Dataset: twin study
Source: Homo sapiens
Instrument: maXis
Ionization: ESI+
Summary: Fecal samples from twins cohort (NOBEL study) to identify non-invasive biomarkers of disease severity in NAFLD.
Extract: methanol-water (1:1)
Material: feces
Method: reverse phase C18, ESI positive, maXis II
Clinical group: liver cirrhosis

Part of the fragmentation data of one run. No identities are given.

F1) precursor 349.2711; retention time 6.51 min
idx	Ion m/z	height
1	166.063	512
2	239.141	558
3	318.125	395
4	347.202	442
5	347.341	302
6	349.274	10000

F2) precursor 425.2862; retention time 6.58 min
idx	Ion m/z	height
1	103.039	815
2	123.039	815
3	132.997	638
4	140.983	532
5	167.085	1170
6	182.963	815
7	205.054	851
8	217.100	567
9	225.900	567
10	257.229	815
11	316.033	780
12	425.286	10000

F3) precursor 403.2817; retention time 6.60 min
idx	Ion m/z	height
1	125.021	304
2	140.118	391
3	163.071	457
4	171.134	1087
5	177.087	630
6	206.094	435
7	356.093	565
8	403.283	10000

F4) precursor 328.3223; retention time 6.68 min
idx	Ion m/z	height
1	75.045	521
2	81.064	361
3	85.104	701
4	95.082	801
5	97.061	341
6	98.104	421
7	107.087	381
8	109.098	361
9	110.104	601
10	111.114	481
11	113.119	541
12	122.107	641
13	132.086	481
14	137.134	882
15	138.063	521
16	209.068	481
17	235.063	441
18	252.230	341
19	253.246	601
20	254.257	341
21	267.268	461
22	268.292	581
23	280.231	260
24	283.052	341
25	310.309	1864
26	311.296	2305
27	312.297	361
28	328.324	10000

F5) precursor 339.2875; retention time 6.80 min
idx	Ion m/z	height
1	123.075	789
2	192.079	738
3	205.168	712
4	230.019	509
5	265.203	483
6	291.876	534
7	333.413	331
8	336.908	458
9	337.101	2520
10	337.272	2163
11	339.285	10000

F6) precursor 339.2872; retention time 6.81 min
idx	Ion m/z	height
1	97.100	133
2	123.113	118
3	133.992	155
4	135.117	214
5	183.060	133
6	193.080	89
7	202.003	192
8	233.050	192
9	236.755	170
10	249.154	273
11	261.208	177
12	279.219	103
13	280.238	185
14	284.814	133
15	292.843	222
16	295.360	126
17	303.308	140
18	315.122	207
19	333.715	140
20	335.271	140
21	337.020	118
22	337.066	251
23	337.105	1316
24	337.227	140
25	337.271	1826
26	337.702	89
27	339.288	10000

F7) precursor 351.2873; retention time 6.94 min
idx	Ion m/z	height
1	135.117	530
2	227.126	303
3	307.051	379
4	313.296	379
5	332.768	530
6	349.270	1023
7	351.288	10000

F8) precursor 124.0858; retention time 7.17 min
idx	Ion m/z	height
1	88.003	1143
2	93.066	980
3	124.087	10000

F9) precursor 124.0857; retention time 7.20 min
idx	Ion m/z	height
1	100.013	1038
2	107.060	554
3	115.961	588
4	124.085	10000

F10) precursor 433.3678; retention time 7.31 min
idx	Ion m/z	height
1	82.937	311
2	95.082	904
3	151.075	10000
4	152.077	845
5	152.097	282
6	176.084	578
7	177.092	904
8	191.109	2118
9	192.123	444
10	193.100	296
11	205.119	1022
12	211.142	444
13	219.136	430
14	263.206	444
15	272.033	311
16	347.284	341
17	348.191	430
18	415.244	282
19	415.358	696
20	431.209	385

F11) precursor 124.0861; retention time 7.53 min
idx	Ion m/z	height
1	82.027	745
2	124.086	10000

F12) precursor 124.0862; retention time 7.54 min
idx	Ion m/z	height
1	115.958	886
2	124.086	10000

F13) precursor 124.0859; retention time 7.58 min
idx	Ion m/z	height
1	123.091	3049
2	124.028	361
3	124.087	10000

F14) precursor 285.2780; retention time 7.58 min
idx	Ion m/z	height
1	89.060	887
2	101.055	1129
3	107.086	1089
4	117.091	1411
5	127.109	1049
6	131.121	887
7	139.150	766
8	147.126	1008
9	155.072	1411
10	159.132	1008
11	169.102	1129
12	181.198	726
13	187.064	927
14	191.174	806
15	209.192	645
16	211.929	524
17	221.156	726
18	248.231	1936
19	260.291	847
20	263.889	1169
21	267.184	524
22	267.253	806
23	285.281	10000

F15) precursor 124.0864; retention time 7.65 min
idx	Ion m/z	height
1	84.059	551
2	124.087	10000

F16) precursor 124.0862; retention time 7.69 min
idx	Ion m/z	height
1	83.060	1504
2	124.086	10000

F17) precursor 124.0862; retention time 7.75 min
idx	Ion m/z	height
1	123.084	423
2	123.724	577
3	124.087	10000
4	124.222	1038

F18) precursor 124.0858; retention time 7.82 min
idx	Ion m/z	height
1	83.057	1146
2	124.086	10000

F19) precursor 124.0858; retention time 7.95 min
idx	Ion m/z	height
1	82.078	1305
2	83.060	544
3	124.084	10000

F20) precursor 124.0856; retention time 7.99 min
idx	Ion m/z	height
1	84.055	310
2	97.010	296
3	116.969	197
4	124.086	10000

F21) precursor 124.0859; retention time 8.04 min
idx	Ion m/z	height
1	107.058	799
2	124.086	10000

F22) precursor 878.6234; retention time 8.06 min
idx	Ion m/z	height
1	81.069	234
2	85.027	311
3	121.099	430
4	252.267	2343
5	253.268	305
6	264.269	10000
7	265.274	2031
8	266.279	822
9	282.282	1356
10	296.263	256
11	506.489	349
12	507.491	403
13	518.492	1078
14	519.504	883
15	520.515	392
16	536.505	4739
17	537.506	2124
18	538.522	507
19	736.536	872
20	737.547	349
21	860.611	1301
22	861.609	1046
23	863.641	207

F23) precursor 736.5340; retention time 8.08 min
idx	Ion m/z	height
1	83.010	298
2	108.078	255
3	109.101	468
4	121.093	213
5	142.124	298
6	145.108	247
7	189.138	230
8	247.256	289
9	252.265	392
10	264.270	834
11	264.299	272
12	265.258	221
13	270.281	528
14	272.257	366
15	282.280	2732
16	283.277	323
17	300.289	749
18	301.294	349
19	337.167	264
20	384.765	238
21	482.295	562
22	482.343	230
23	499.364	221
24	519.506	255
25	536.504	715
26	537.521	264
27	552.505	255
28	554.513	3403
29	555.518	749
30	572.527	5420
31	573.533	2230
32	574.546	349
33	732.537	366
34	733.507	238
35	734.522	230
36	736.534	10000

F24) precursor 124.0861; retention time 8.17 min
idx	Ion m/z	height
1	83.059	764
2	124.088	10000

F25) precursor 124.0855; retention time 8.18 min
idx	Ion m/z	height
1	123.089	1052
2	124.035	687
3	124.085	10000

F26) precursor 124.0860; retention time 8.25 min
idx	Ion m/z	height
1	83.062	1288
2	124.086	10000

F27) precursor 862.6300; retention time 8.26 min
idx	Ion m/z	height
1	95.087	275
2	252.269	1720
3	264.269	10000
4	265.091	222
5	265.271	2966
6	282.280	1926
7	328.176	237
8	429.280	237
9	441.300	864
10	502.501	841
11	503.504	1017
12	504.508	252
13	520.511	5537
14	521.516	2217
15	538.515	237
16	538.537	268
17	844.627	2233
18	845.627	1254
19	858.498	352

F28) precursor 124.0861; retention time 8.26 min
idx	Ion m/z	height
1	107.059	383
2	124.086	10000

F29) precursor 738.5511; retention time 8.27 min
idx	Ion m/z	height
1	81.069	121
2	107.088	107
3	133.083	126
4	149.117	169
5	149.134	135
6	155.084	155
7	156.074	126
8	177.128	102
9	215.179	174
10	219.089	111
11	229.119	111
12	229.159	116
13	272.258	116
14	304.271	111
15	306.282	107
16	313.152	102
17	337.258	179
18	338.262	126
19	339.268	102
20	371.166	174
21	407.388	121
22	414.305	310
23	415.329	169
24	479.262	218
25	481.377	150
26	484.333	286
27	485.330	131
28	493.337	150
29	494.316	140
30	541.555	121
31	555.433	135
32	560.508	121
33	576.504	237
34	668.884	107
35	706.189	126
36	738.553	10000

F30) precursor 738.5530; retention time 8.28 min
idx	Ion m/z	height
1	95.090	172
2	133.103	198
3	155.086	232
4	157.100	232
5	159.120	310
6	173.133	207
7	194.056	198
8	229.191	207
9	241.110	155
10	241.150	181
11	253.277	138
12	271.129	181
13	273.919	198
14	283.274	258
15	323.196	164
16	414.306	525
17	415.295	181
18	416.314	198
19	441.307	250
20	473.456	138
21	484.332	379
22	485.344	224
23	537.513	172
24	552.546	120
25	556.360	198
26	566.041	301
27	572.532	120
28	621.422	181
29	639.353	129
30	692.660	95
31	701.498	189
32	709.112	120
33	734.755	138
34	735.508	198
35	736.546	250
36	738.552	10000

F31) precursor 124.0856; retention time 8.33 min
idx	Ion m/z	height
1	83.058	786
2	107.059	464
3	124.086	10000

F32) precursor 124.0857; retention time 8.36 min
idx	Ion m/z	height
1	83.061	1260
2	124.085	10000

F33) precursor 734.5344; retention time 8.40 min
idx	Ion m/z	height
1	98.019	265
2	116.078	174
3	123.039	229
4	133.098	201
5	135.081	247
6	148.117	274
7	151.117	247
8	163.099	210
9	175.144	229
10	187.151	247
11	195.092	210
12	201.163	210
13	226.166	219
14	243.213	201
15	247.177	192
16	257.216	256
17	303.229	430
18	321.163	164
19	379.265	421
20	410.302	238
21	414.302	375
22	415.307	667
23	416.324	183
24	434.259	283
25	436.281	777
26	438.282	210
27	452.285	786
28	453.280	174
29	454.294	4241
30	455.253	274
31	455.295	1316
32	456.300	530
33	563.319	283
34	593.456	283
35	688.519	247
36	734.535	10000

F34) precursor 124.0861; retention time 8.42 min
idx	Ion m/z	height
1	84.045	408
2	105.071	612
3	124.087	10000

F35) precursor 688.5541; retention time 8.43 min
idx	Ion m/z	height
1	76.038	229
2	99.086	207
3	119.085	310
4	125.095	207
5	129.071	310
6	133.100	471
7	135.115	424
8	147.116	316
9	158.078	602
10	161.136	344
11	175.147	585
12	185.130	338
13	187.146	424
14	201.160	717
15	203.145	224
16	211.150	224
17	215.169	465
18	231.191	229
19	238.146	327
20	294.208	241
21	297.259	402
22	321.259	493
23	339.273	1222
24	340.270	436
25	414.300	10000
26	415.303	2695
27	416.302	229
28	685.520	258
29	686.589	218

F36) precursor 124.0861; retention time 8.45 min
idx	Ion m/z	height
1	83.022	155
2	83.059	595
3	107.060	233
4	108.044	272
5	124.085	10000

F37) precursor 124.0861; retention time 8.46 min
idx	Ion m/z	height
1	83.059	634
2	84.063	1268
3	124.086	10000

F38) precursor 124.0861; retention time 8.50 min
idx	Ion m/z	height
1	83.058	526
2	107.060	598
3	124.086	10000

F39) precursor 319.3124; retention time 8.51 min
idx	Ion m/z	height
1	108.069	189
2	109.078	140
3	122.083	317
4	123.091	1367
5	135.093	79
6	136.098	281
7	137.103	104
8	139.115	140
9	151.121	128
10	177.131	134
11	247.211	116
12	257.112	98
13	281.247	128
14	302.293	85
15	304.046	104
16	304.295	134
17	319.311	10000

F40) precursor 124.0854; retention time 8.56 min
idx	Ion m/z	height
1	83.057	420
2	107.059	231
3	124.085	10000
